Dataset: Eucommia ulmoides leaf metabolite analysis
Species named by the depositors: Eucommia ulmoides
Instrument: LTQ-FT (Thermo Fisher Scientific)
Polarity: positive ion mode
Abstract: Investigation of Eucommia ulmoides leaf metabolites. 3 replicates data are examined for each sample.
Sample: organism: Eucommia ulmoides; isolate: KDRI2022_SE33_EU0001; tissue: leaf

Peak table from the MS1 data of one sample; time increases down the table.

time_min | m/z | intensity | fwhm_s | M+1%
25.45 | 793.254 | 8.2e4 | 8 | 52
25.49 | 355.102 | 6.3e5 | 16 | 5
25.49 | 521.202 | 3.3e5 | 12 | 26
25.49 | 556.239 | 3.0e5 | 13 | 29
25.49 | 561.195 | 2.6e5 | 15 | 19
25.49 | 376.038 | 1.8e5 | 48 | -
25.53 | 415.150 | 1.2e5 | 40 | -
25.53 | 915.291 | 1.0e5 | 15 | 38
25.53 | 586.250 | 9.2e4 | 15 | 37
25.58 | 372.129 | 4.9e5 | 12 | 21
25.58 | 377.085 | 2.8e5 | 14 | 17
25.58 | 372.126 | 8.9e4 | 23 | 18
25.61 | 731.145 | 1.8e5 | 18 | 27
25.61 | 355.094 | 1.5e5 | 20 | 16
25.61 | 731.167 | 1.1e5 | 18 | 34
25.65 | 731.181 | 7.0e5 | 18 | 29
25.65 | 726.225 | 3.5e5 | 18 | 31
25.65 | 538.286 | 2.4e5 | 12 | 18
25.65 | 372.120 | 1.3e5 | 20 | 16
25.65 | 897.339 | 1.3e5 | 10 | 55
25.65 | 543.242 | 1.0e5 | 10 | 18
25.68 | 355.103 | 6.5e5 | 12 | 1
25.68 | 765.296 | 2.2e5 | 13 | 30
25.68 | 709.198 | 2.1e5 | 15 | 33
25.68 | 760.340 | 1.6e5 | 10 | 34
25.68 | 892.383 | 1.1e5 | 10 | 33
25.68 | 551.124 | 9.2e4 | 18 | 60
25.71 | 406.244 | 1.4e5 | 11 | 26
25.71 | 356.106 | 9.3e4 | 20 | -
25.92 | 700.282 | 1.2e5 | 10 | 38
25.92 | 387.202 | 1.2e5 | 8 | 29
25.92 | 810.918 | 8.3e4 | 29 | -
25.96 | 561.195 | 3.2e5 | 14 | 21
25.96 | 556.239 | 3.1e5 | 12 | 31
25.96 | 521.202 | 2.2e5 | 14 | 31
25.96 | 376.038 | 1.6e5 | 8 | 22
25.96 | 705.238 | 1.5e5 | 10 | 33
25.96 | 476.177 | 9.4e4 | 14 | 22
25.96 | 409.184 | 8.2e4 | 8 | 16
25.99 | 481.132 | 1.1e5 | 16 | 21
26.09 | 376.038 | 1.6e5 | 7 | -
26.12 | 771.236 | 8.1e4 | 13 | 30
26.21 | 697.162 | 3.2e5 | 14 | 40
26.27 | 482.123 | 2.9e5 | 16 | 20
26.27 | 376.038 | 1.6e5 | 12 | -
26.27 | 441.233 | 1.2e5 | 13 | 15
26.27 | 463.215 | 1.1e5 | 16 | 16
26.39 | 291.086 | 2.3e5 | 15 | 13
26.42 | 700.282 | 9.2e4 | 10 | 44
26.48 | 439.121 | 1.1e5 | 11 | 22
26.62 | 730.293 | 1.4e5 | 13 | 33
26.62 | 735.248 | 1.1e5 | 13 | 36
26.62 | 449.200 | 9.7e4 | 11 | 26
26.62 | 444.244 | 9.1e4 | 11 | 22
26.70 | 376.038 | 1.5e5 | 30 | 22
26.70 | 867.165 | 1.1e5 | 24 | 48
26.70 | 579.150 | 8.9e4 | 24 | 27
26.73 | 867.215 | 3.7e5 | 24 | 53
26.80 | 455.249 | 2.1e5 | 13 | 18
26.80 | 477.231 | 8.0e4 | 13 | 17
26.84 | 867.198 | 1.1e5 | 24 | 55
26.91 | 302.124 | 1.1e5 | 12 | 10
27.00 | 1155.278 | 1.6e5 | 25 | 72
27.00 | 235.181 | 8.3e4 | 8 | -
27.04 | 351.071 | 3.4e5 | 19 | 19
27.04 | 351.063 | 8.6e4 | 17 | 18
27.12 | 235.181 | 8.6e4 | 12 | -
27.19 | 765.259 | 2.7e5 | 11 | 30
27.19 | 760.303 | 2.6e5 | 11 | 33
27.19 | 376.038 | 1.7e5 | 22 | 20
27.26 | 235.180 | 1.0e5 | 40 | 10
27.44 | 235.181 | 1.0e5 | 59 | -
27.65 | 743.204 | 2.2e5 | 10 | 29
27.69 | 376.038 | 1.5e5 | 17 | 21
27.87 | 561.195 | 1.1e5 | 15 | 19
27.92 | 235.181 | 8.4e4 | 11 | -
28.02 | 376.038 | 1.6e5 | 36 | 20
28.05 | 579.150 | 7.0e5 | 17 | 27
28.05 | 579.127 | 1.1e5 | 19 | 27
28.54 | 591.205 | 3.0e5 | 12 | 20
28.54 | 586.250 | 2.7e5 | 10 | 36
28.54 | 551.213 | 2.5e5 | 10 | 28
28.54 | 376.038 | 1.8e5 | 46 | -
28.57 | 235.181 | 1.0e5 | 46 | -
28.57 | 741.183 | 9.1e4 | 24 | 56
28.71 | 713.157 | 9.5e4 | 10 | 23
28.75 | 616.261 | 1.4e5 | 16 | 35
28.75 | 621.216 | 1.4e5 | 16 | 33
28.93 | 235.181 | 9.2e4 | 8 | 16
29.00 | 538.286 | 1.2e5 | 11 | 13
29.06 | 347.168 | 9.6e4 | 11 | 28
29.11 | 235.181 | 9.7e4 | 38 | -
29.11 | 481.098 | 9.6e4 | 11 | 20
29.22 | 597.145 | 9.1e5 | 11 | 37
29.22 | 619.128 | 2.8e5 | 14 | 23
29.22 | 597.122 | 1.7e5 | 11 | 34
29.49 | 829.241 | 2.4e5 | 12 | 32
29.49 | 846.268 | 1.7e5 | 10 | 44
29.49 | 851.223 | 1.3e5 | 10 | 36
29.81 | 729.277 | 1.8e5 | 15 | 49
29.84 | 926.367 | 1.8e5 | 15 | 48
29.84 | 931.322 | 1.7e5 | 17 | 41
29.84 | 376.038 | 1.7e5 | 15 | -
30.01 | 376.039 | 1.5e5 | 7 | -
30.01 | 469.265 | 1.0e5 | 11 | 25
30.10 | 599.198 | 3.9e5 | 11 | 36
30.10 | 621.180 | 1.4e5 | 11 | 29
30.13 | 522.291 | 1.1e5 | 11 | 21
30.13 | 527.247 | 8.3e4 | 11 | 22
30.30 | 611.161 | 1.8e6 | 10 | 39
30.30 | 683.146 | 1.0e6 | 11 | 38
30.30 | 611.136 | 3.2e5 | 10 | 38
30.30 | 683.115 | 2.6e5 | 9 | 35
30.30 | 683.134 | 1.7e5 | 9 | 42
30.30 | 705.129 | 1.6e5 | 15 | 31
30.33 | 633.143 | 3.0e5 | 13 | 19
30.33 | 611.152 | 1.7e5 | 11 | 46
30.33 | 846.269 | 8.7e4 | 10 | 44
30.38 | 769.220 | 1.1e5 | 15 | 38
30.48 | 524.307 | 1.2e5 | 13 | 18
30.48 | 507.280 | 1.0e5 | 13 | 29
30.48 | 529.262 | 8.9e4 | 13 | 28
30.53 | 235.181 | 8.2e4 | 7 | -
30.57 | 829.352 | 1.3e5 | 9 | 36
30.60 | 503.192 | 2.0e5 | 12 | 26
30.60 | 538.229 | 1.7e5 | 12 | 19
30.60 | 543.184 | 1.1e5 | 12 | -
30.67 | 846.268 | 1.4e5 | 16 | 44
30.67 | 829.242 | 1.3e5 | 14 | 35
30.67 | 851.223 | 8.7e4 | 14 | 37
30.86 | 261.094 | 1.6e5 | 15 | -
30.86 | 541.171 | 1.6e5 | 15 | 58
30.86 | 801.767 | 9.5e4 | 15 | 92
30.90 | 522.198 | 4.2e6 | 15 | 26
30.90 | 1043.389 | 1.4e6 | 13 | 56
30.90 | 522.179 | 8.3e5 | 15 | 19
30.90 | 522.190 | 6.5e5 | 15 | 20
30.90 | 544.179 | 4.7e5 | 20 | 29
30.90 | 1065.372 | 3.7e5 | 15 | 67
30.90 | 1043.317 | 2.9e5 | 13 | 54
30.90 | 376.038 | 2.4e5 | 18 | 18
30.90 | 261.099 | 2.3e5 | 18 | -
30.90 | 1043.362 | 2.2e5 | 13 | 55
30.90 | 1060.416 | 2.1e5 | 15 | 54
30.90 | 261.100 | 1.6e5 | 13 | 17
30.90 | 360.144 | 1.4e5 | 15 | 21
30.90 | 539.224 | 1.2e5 | 20 | 30
30.90 | 235.181 | 1.1e5 | 73 | -
30.90 | 521.695 | 8.2e4 | 13 | 18
30.94 | 261.094 | 1.3e5 | 11 | 18
31.05 | 1028.471 | 8.9e4 | 12 | 55
31.09 | 524.307 | 4.8e5 | 10 | 24
31.09 | 507.280 | 4.5e5 | 10 | 29
31.09 | 529.262 | 3.5e5 | 10 | 33
31.13 | 683.146 | 1.9e5 | 12 | 39
31.38 | 581.151 | 2.0e5 | 13 | 23
31.42 | 524.213 | 1.3e5 | 13 | 27
31.50 | 235.180 | 1.1e5 | 37 | 14
31.65 | 505.265 | 7.3e5 | 11 | 29
31.65 | 527.247 | 3.4e5 | 11 | 22
31.65 | 505.248 | 1.1e5 | 11 | 22
31.65 | 505.258 | 9.5e4 | 13 | 20
31.74 | 561.208 | 8.5e5 | 11 | 24
31.74 | 376.038 | 1.9e5 | 48 | -
31.74 | 583.190 | 1.7e5 | 11 | 26
31.74 | 561.187 | 1.1e5 | 11 | 25
31.77 | 503.249 | 8.4e4 | 9 | 22
31.83 | 465.103 | 7.2e5 | 8 | 25
31.83 | 465.088 | 1.1e5 | 13 | 26
31.83 | 951.182 | 8.7e4 | 11 | 41
31.87 | 487.085 | 2.6e5 | 15 | 16
32.05 | 235.181 | 8.7e4 | 7 | -
32.11 | 376.040 | 1.6e5 | 7 | 22
32.32 | 376.039 | 2.0e5 | 7 | -
32.32 | 563.203 | 8.1e4 | 19 | 20
32.47 | 595.166 | 7.5e5 | 12 | 36
32.47 | 617.148 | 2.4e5 | 12 | 25
32.47 | 595.142 | 1.2e5 | 12 | 39
32.54 | 235.181 | 1.1e5 | 58 | -
32.57 | 667.151 | 3.7e5 | 12 | 38
32.62 | 769.147 | 1.3e5 | 12 | 35
32.71 | 505.265 | 2.0e5 | 10 | 24
32.71 | 527.247 | 8.7e4 | 10 | 23
32.81 | 573.086 | 4.4e5 | 21 | 23
32.81 | 1123.185 | 2.7e5 | 17 | 62
32.81 | 376.038 | 2.2e5 | 21 | 18
32.81 | 235.181 | 1.2e5 | 40 | 15
32.81 | 1071.300 | 8.6e4 | 7 | 45
32.84 | 551.084 | 6.5e5 | 14 | 27
32.84 | 551.095 | 6.5e5 | 13 | -
32.84 | 1101.203 | 4.1e5 | 14 | 46
32.84 | 275.547 | 1.3e5 | 14 | -
32.84 | 275.554 | 1.1e5 | 13 | 44
32.88 | 551.103 | 5.4e6 | 14 | 20
32.88 | 275.552 | 3.6e5 | 8 | -
32.88 | 376.040 | 1.8e5 | 6 | 22
32.93 | 552.099 | 1.3e5 | 15 | -
33.05 | 376.038 | 1.6e5 | 19 | -
33.18 | 428.249 | 1.9e5 | 11 | 17
33.18 | 433.205 | 1.3e5 | 10 | -
33.35 | 376.038 | 1.8e5 | 16 | -
33.46 | 235.181 | 1.1e5 | 12 | -
33.49 | 573.195 | 1.1e5 | 11 | 29
33.49 | 568.239 | 8.1e4 | 11 | 29
33.52 | 729.277 | 1.7e5 | 12 | 43
33.52 | 764.314 | 1.1e5 | 12 | 41
33.52 | 769.269 | 9.4e4 | 12 | 40
33.71 | 376.038 | 1.7e5 | 17 | 4
33.71 | 235.181 | 1.1e5 | 26 | 16
33.85 | 373.222 | 3.8e5 | 7 | 21
33.88 | 395.204 | 2.3e5 | 10 | 15
33.88 | 433.205 | 1.4e5 | 10 | 14
33.88 | 428.249 | 1.3e5 | 12 | 13
33.88 | 373.213 | 8.2e4 | 12 | 15
33.88 | 764.314 | 8.1e4 | 14 | 45
33.93 | 729.277 | 1.4e5 | 14 | 48
34.03 | 551.104 | 6.3e5 | 11 | 28
34.03 | 573.086 | 1.2e5 | 11 | 24
34.05 | 449.108 | 4.3e5 | 8 | 21
34.05 | 471.090 | 1.5e5 | 8 | 23
34.17 | 922.257 | 9.8e4 | 15 | 58
34.19 | 453.118 | 2.1e5 | 26 | 30
34.19 | 435.129 | 2.0e5 | 9 | 18
34.34 | 235.181 | 1.1e5 | 25 | 4
34.37 | 376.038 | 1.8e5 | 34 | 20
34.41 | 769.269 | 2.7e5 | 10 | 43
34.41 | 764.314 | 2.6e5 | 10 | 47
34.41 | 729.276 | 1.4e5 | 12 | 45
34.59 | 551.103 | 1.7e5 | 10 | 28
34.65 | 378.035 | 1.5e5 | 9 | -
34.73 | 376.038 | 2.1e5 | 26 | 21
34.73 | 235.181 | 1.3e5 | 35 | -
34.92 | 557.091 | 4.8e5 | 13 | 19
34.94 | 1069.212 | 2.0e5 | 8 | 46
34.94 | 1091.194 | 1.8e5 | 11 | 64
34.94 | 267.549 | 1.6e5 | 10 | -
34.94 | 1086.238 | 1.0e5 | 11 | 48
34.96 | 535.109 | 3.6e6 | 11 | 19
34.96 | 535.089 | 6.2e5 | 11 | 21
34.96 | 267.557 | 8.2e4 | 10 | 17
34.99 | 267.555 | 1.8e5 | 8 | -
35.01 | 461.239 | 8.3e4 | 11 | 20
35.06 | 545.192 | 3.9e5 | 9 | 35
35.06 | 545.172 | 9.9e4 | 9 | 20
35.20 | 235.181 | 9.2e4 | 5 | 22
35.35 | 535.109 | 6.5e5 | 9 | 19
35.35 | 459.223 | 2.5e5 | 7 | 20
35.35 | 557.091 | 1.3e5 | 9 | 25
35.35 | 235.180 | 1.2e5 | 18 | -
35.35 | 481.205 | 9.8e4 | 9 | -
35.38 | 535.089 | 9.1e4 | 9 | 19
35.51 | 376.038 | 1.7e5 | 11 | -
35.51 | 235.181 | 1.2e5 | 18 | 15
35.57 | 995.354 | 1.5e5 | 11 | 54
35.57 | 990.399 | 1.1e5 | 11 | 54
35.68 | 535.109 | 1.2e5 | 11 | -
35.75 | 376.038 | 1.5e5 | 10 | 20
35.82 | 442.265 | 3.0e5 | 9 | 24
35.82 | 447.220 | 2.6e5 | 9 | 21
35.82 | 871.453 | 1.1e5 | 6 | 45
35.82 | 866.497 | 1.1e5 | 7 | 45
35.87 | 235.181 | 9.1e4 | 8 | -
35.96 | 541.144 | 1.2e5 | 11 | 30
36.03 | 519.162 | 6.8e5 | 12 | 24
36.03 | 871.453 | 1.3e5 | 6 | 37
36.03 | 519.143 | 1.2e5 | 11 | 22
36.03 | 235.181 | 9.4e4 | 10 | -
36.03 | 866.498 | 9.2e4 | 6 | 54
36.03 | 965.377 | 9.0e4 | 6 | 37
36.06 | 447.221 | 3.1e5 | 17 | -
36.06 | 442.265 | 2.7e5 | 7 | 9
36.06 | 376.038 | 2.1e5 | 16 | -
36.11 | 899.485 | 2.9e5 | 8 | 47
36.11 | 894.529 | 1.6e5 | 8 | -
36.15 | 439.254 | 2.7e5 | 9 | 19
36.15 | 585.312 | 1.7e5 | 7 | -
36.15 | 877.502 | 1.7e5 | 7 | 42
36.15 | 456.281 | 8.5e4 | 9 | -
36.19 | 378.035 | 1.8e5 | 115 | -
36.19 | 885.468 | 1.7e5 | 12 | 34
36.19 | 871.453 | 1.1e5 | 7 | -
36.19 | 880.513 | 8.7e4 | 12 | 51
36.19 | 451.220 | 8.5e4 | 9 | 47
36.19 | 866.498 | 8.1e4 | 7 | -
36.29 | 235.181 | 1.2e5 | 34 | -
36.40 | 235.181 | 1.1e5 | 8 | 21
36.48 | 235.181 | 8.6e4 | 10 | -
36.65 | 235.180 | 1.2e5 | 10 | -
36.92 | 235.181 | 1.3e5 | 7 | -
36.98 | 235.181 | 1.3e5 | 33 | 18
37.01 | 376.038 | 1.9e5 | 13 | -
37.01 | 533.257 | 1.0e5 | 8 | 15
37.23 | 376.038 | 1.9e5 | 23 | -
37.23 | 235.181 | 1.3e5 | 10 | -
37.59 | 235.181 | 1.4e5 | 57 | 14
37.70 | 697.341 | 1.6e5 | 9 | 53
37.70 | 692.386 | 1.2e5 | 9 | 45
37.70 | 639.338 | 9.5e4 | 9 | 26
37.79 | 729.368 | 1.0e5 | 10 | 47
37.85 | 376.038 | 2.0e5 | 15 | -
37.85 | 378.035 | 1.9e5 | 94 | 14
38.07 | 235.181 | 1.0e5 | 7 | -
38.27 | 713.337 | 4.3e5 | 9 | 29
38.27 | 708.381 | 3.3e5 | 9 | 44
38.27 | 655.333 | 1.4e5 | 9 | 40
38.34 | 376.038 | 2.0e5 | 14 | -
38.34 | 235.180 | 1.3e5 | 14 | -
38.34 | 745.363 | 8.8e4 | 11 | 46
38.45 | 235.181 | 1.1e5 | 7 | 20
38.58 | 376.038 | 1.6e5 | 40 | -
38.67 | 854.439 | 8.7e4 | 17 | 38
38.75 | 235.181 | 9.9e4 | 12 | -
38.81 | 724.376 | 1.9e5 | 10 | 44
38.81 | 729.332 | 1.9e5 | 10 | 36
38.91 | 235.181 | 1.1e5 | 38 | -
39.19 | 376.038 | 1.8e5 | 7 | -
39.19 | 560.234 | 8.9e4 | 8 | 30
39.27 | 235.181 | 1.1e5 | 7 | -
39.30 | 487.215 | 9.7e4 | 10 | 20
39.32 | 482.260 | 1.1e5 | 10 | 19
39.36 | 376.038 | 1.6e5 | 8 | -
39.38 | 235.181 | 1.0e5 | 7 | 10
39.49 | 667.331 | 1.6e5 | 13 | 36
39.49 | 662.375 | 1.1e5 | 11 | 29
39.55 | 376.038 | 1.7e5 | 15 | 20
39.55 | 235.181 | 1.1e5 | 7 | -
39.84 | 235.181 | 9.1e4 | 7 | -
39.97 | 609.281 | 3.1e5 | 467 | 38
39.97 | 376.038 | 1.8e5 | 23 | 20
39.97 | 810.417 | 1.4e5 | 279 | 88
40.11 | 235.181 | 1.3e5 | 106 | -
40.25 | 681.347 | 1.6e5 | 20 | 29
40.25 | 676.391 | 9.8e4 | 20 | 58
40.28 | 623.343 | 8.7e4 | 23 | 41
40.39 | 235.181 | 1.2e5 | 7 | 18
40.50 | 235.181 | 9.7e4 | 7 | 3
40.52 | 827.406 | 9.3e4 | 22 | 54
40.55 | 822.450 | 9.6e4 | 24 | 46
40.67 | 693.347 | 1.4e5 | 14 | 36
40.67 | 688.391 | 1.0e5 | 14 | 28
40.70 | 376.038 | 1.6e5 | 44 | 21
40.87 | 697.342 | 1.9e5 | 22 | 47
40.87 | 692.386 | 1.8e5 | 24 | 42
41.01 | 235.181 | 1.0e5 | 8 | -
41.09 | 709.341 | 1.5e5 | 14 | 38
41.09 | 704.386 | 1.2e5 | 14 | 40
41.09 | 1032.532 | 8.6e4 | 14 | 49
41.21 | 846.450 | 1.0e5 | 9 | 46
41.21 | 851.405 | 8.5e4 | 9 | 37
41.38 | 376.038 | 1.3e5 | 14 | -
41.40 | 235.181 | 9.7e4 | 7 | -
41.43 | 1048.528 | 8.8e4 | 12 | 59
41.49 | 376.038 | 1.5e5 | 44 | 19
41.49 | 235.181 | 1.1e5 | 86 | 16
41.49 | 952.513 | 8.1e4 | 15 | 45
41.57 | 1030.517 | 1.1e5 | 34 | 53
41.72 | 235.181 | 8.7e4 | 7 | 18
41.99 | 790.460 | 2.2e5 | 11 | 38
42.03 | 795.416 | 1.9e5 | 11 | 34
42.10 | 694.402 | 2.9e5 | 11 | 33
42.10 | 699.357 | 2.3e5 | 11 | 31
42.10 | 677.375 | 1.6e5 | 11 | 26
42.30 | 376.038 | 1.3e5 | 20 | -
42.30 | 890.549 | 1.1e5 | 26 | 52
42.33 | 806.455 | 1.8e5 | 11 | 39
42.33 | 811.409 | 1.4e5 | 11 | 44
42.51 | 599.410 | 8.0e4 | 13 | 48
42.54 | 705.347 | 1.3e5 | 10 | 35
42.60 | 376.038 | 1.3e5 | 7 | 21
42.66 | 235.181 | 1.1e5 | 23 | 14
42.84 | 271.188 | 1.1e5 | 16 | 18
43.01 | 376.038 | 1.2e5 | 15 | -
43.12 | 235.181 | 9.3e4 | 42 | -
43.18 | 476.278 | 1.1e5 | 12 | 22
43.24 | 665.352 | 3.8e5 | 25 | 27
43.24 | 660.396 | 2.3e5 | 25 | 50
43.24 | 376.038 | 1.1e5 | 23 | -
43.24 | 607.348 | 1.1e5 | 25 | 34
43.53 | 774.465 | 2.5e5 | 18 | 37
43.53 | 779.420 | 1.7e5 | 20 | 40
43.60 | 677.352 | 1.7e5 | 18 | 29
43.60 | 376.038 | 1.1e5 | 20 | 20
43.60 | 235.181 | 8.8e4 | 25 | -
43.60 | 672.396 | 8.2e4 | 18 | 37
43.72 | 795.416 | 1.0e5 | 16 | 38
43.76 | 790.460 | 1.6e5 | 16 | 38
43.76 | 916.528 | 8.5e4 | 12 | 56
43.76 | 921.484 | 8.4e4 | 12 | 58
43.87 | 649.359 | 2.3e5 | 11 | 48
43.87 | 932.524 | 1.5e5 | 13 | 45
43.87 | 937.480 | 1.1e5 | 13 | 58
43.90 | 689.352 | 3.6e5 | 11 | 48
43.90 | 684.397 | 3.1e5 | 11 | 39
43.90 | 874.555 | 8.9e4 | 26 | 56
44.04 | 376.038 | 9.4e4 | 18 | 25
44.20 | 376.038 | 8.7e4 | 11 | -
44.64 | 1018.597 | 1.2e5 | 21 | 58
44.68 | 775.425 | 2.0e5 | 13 | 30
44.68 | 770.470 | 1.4e5 | 13 | 36
44.68 | 1034.591 | 1.2e5 | 17 | 55
